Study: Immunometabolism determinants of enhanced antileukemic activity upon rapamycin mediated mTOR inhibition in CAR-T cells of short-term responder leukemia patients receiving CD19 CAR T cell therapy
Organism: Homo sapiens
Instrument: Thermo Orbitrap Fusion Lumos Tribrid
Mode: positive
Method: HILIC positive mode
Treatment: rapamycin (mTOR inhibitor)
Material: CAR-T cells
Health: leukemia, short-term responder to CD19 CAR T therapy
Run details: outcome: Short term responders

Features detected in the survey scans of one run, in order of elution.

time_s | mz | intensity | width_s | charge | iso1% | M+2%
62 | 660.291 | 2.4e5 | 6 | - | - | -
62 | 501.322 | 2.3e5 | 4 | - | - | -
62 | 225.061 | 2.3e5 | 6 | - | - | -
62 | 465.264 | 2.3e5 | 4 | - | - | -
62 | 159.329 | 2.1e5 | 4 | - | - | -
62 | 378.230 | 1.1e6 | 3 | - | - | -
62 | 741.400 | 8.6e5 | 4 | 1 | 41 | -
62 | 377.222 | 3.9e5 | 3 | - | - | -
62 | 198.149 | 2.9e5 | 68 | - | - | -
62 | 480.157 | 2.8e5 | 3 | - | - | -
62 | 877.802 | 2.7e5 | 9 | - | - | -
63 | 98.984 | 1.3e6 | 3 | - | - | -
63 | 363.207 | 9.7e5 | 3 | - | - | -
63 | 381.171 | 6.6e5 | 2 | - | - | -
63 | 670.327 | 6.3e5 | 3 | - | - | -
63 | 263.128 | 4.8e5 | 4 | - | - | -
63 | 447.099 | 3.6e5 | 3 | - | - | -
63 | 688.608 | 3.5e5 | 5 | - | - | -
63 | 383.331 | 3.2e5 | 3 | - | - | -
63 | 224.063 | 3.1e5 | 5 | - | - | -
63 | 596.194 | 3.0e5 | 3 | - | - | -
63 | 233.915 | 2.9e5 | 10 | - | - | -
63 | 221.117 | 2.4e5 | 7 | - | - | -
63 | 254.018 | 2.1e5 | 5 | - | - | -
63 | 431.086 | 1.9e5 | 7 | - | - | -
63 | 415.342 | 1.6e5 | 5 | - | - | -
63 | 650.644 | 1.4e6 | 3 | 1 | 38 | -
63 | 351.207 | 1.4e6 | 3 | 1 | 28 | -
63 | 674.462 | 1.3e6 | 3 | 1 | 42 | -
63 | 399.193 | 1.0e6 | 3 | - | - | -
63 | 632.633 | 1.0e6 | 3 | 1 | 46 | -
63 | 673.282 | 1.0e6 | 3 | 1 | 33 | -
63 | 322.168 | 7.4e5 | 3 | - | - | -
63 | 653.300 | 6.5e5 | 4 | - | - | -
63 | 267.123 | 6.0e5 | 3 | - | - | -
63 | 427.235 | 5.9e5 | 3 | - | - | -
63 | 646.613 | 5.6e5 | 3 | - | - | -
63 | 622.613 | 5.5e5 | 4 | - | - | -
63 | 321.160 | 5.4e5 | 3 | - | - | -
63 | 395.243 | 3.9e5 | 3 | - | - | -
63 | 385.346 | 3.6e5 | 4 | - | - | -
63 | 367.155 | 3.4e5 | 2 | - | - | -
63 | 602.586 | 3.2e5 | 3 | - | - | -
63 | 210.009 | 2.8e5 | 3 | - | - | -
63 | 75.927 | 2.8e5 | 5 | - | - | -
63 | 211.993 | 2.6e5 | 3 | - | - | -
64 | 540.534 | 1.3e6 | 3 | 1 | 37 | -
64 | 95.085 | 9.2e5 | 2 | - | - | -
64 | 398.342 | 7.1e5 | 3 | - | - | -
64 | 548.540 | 7.0e5 | 3 | - | - | -
64 | 604.602 | 6.7e5 | 3 | 1 | 54 | -
64 | 627.284 | 6.3e5 | 3 | - | - | -
64 | 628.603 | 5.9e5 | 4 | 1 | 60 | -
64 | 689.425 | 5.1e5 | 3 | - | - | -
64 | 162.009 | 3.9e5 | 10 | - | - | -
64 | 535.233 | 3.4e5 | 2 | - | - | -
64 | 237.185 | 3.1e5 | 5 | - | - | -
64 | 321.243 | 3.0e5 | 3 | - | - | -
64 | 449.149 | 2.8e5 | 3 | - | - | -
64 | 413.196 | 2.8e5 | 3 | - | - | -
64 | 349.191 | 2.4e5 | 3 | - | - | -
64 | 300.202 | 2.1e5 | 64 | - | - | -
64 | 737.231 | 1.9e5 | 6 | - | - | -
65 | 191.143 | 1.4e6 | 4 | - | - | -
65 | 439.339 | 1.2e6 | 3 | - | - | -
65 | 264.269 | 1.1e6 | 3 | - | - | -
65 | 163.148 | 1.0e6 | 3 | - | - | -
65 | 543.343 | 8.9e5 | 3 | - | - | -
65 | 181.159 | 6.5e5 | 3 | - | - | -
65 | 227.164 | 5.9e5 | 3 | - | - | -
65 | 211.169 | 5.9e5 | 3 | - | - | -
65 | 131.085 | 5.5e5 | 3 | - | - | -
65 | 193.159 | 5.5e5 | 3 | - | - | -
65 | 97.065 | 5.5e5 | 9 | - | - | -
65 | 729.389 | 3.8e5 | 3 | - | - | -
65 | 156.138 | 3.7e5 | 4 | - | - | -
65 | 421.118 | 3.6e5 | 2 | - | - | -
65 | 309.160 | 3.4e5 | 3 | - | - | -
65 | 566.550 | 3.4e5 | 3 | - | - | -
65 | 254.212 | 3.4e5 | 4 | - | - | -
65 | 111.080 | 3.4e5 | 9 | - | - | -
65 | 277.128 | 3.3e5 | 3 | - | - | -
65 | 170.154 | 3.2e5 | 3 | - | - | -
65 | 175.148 | 3.2e5 | 6 | - | - | -
65 | 195.138 | 3.0e5 | 2 | - | - | -
65 | 256.227 | 2.8e5 | 8 | - | - | -
65 | 671.415 | 2.6e5 | 4 | - | - | -
65 | 203.107 | 2.6e5 | 6 | - | - | -
65 | 321.315 | 2.5e5 | 6 | - | - | -
65 | 536.504 | 2.2e5 | 3 | - | - | -
65 | 506.492 | 2.2e5 | 3 | - | - | -
65 | 192.151 | 1.9e5 | 3 | - | - | -
65 | 337.201 | 1.1e6 | 3 | - | - | -
65 | 133.101 | 1.0e6 | 5 | - | - | -
65 | 284.295 | 7.8e5 | 3 | - | - | -
65 | 149.096 | 6.5e5 | 4 | - | - | -
65 | 518.493 | 4.7e5 | 3 | - | - | -
65 | 87.044 | 4.7e5 | 3 | - | - | -
65 | 393.286 | 4.7e5 | 2 | - | - | -
65 | 189.112 | 4.2e5 | 4 | - | - | -
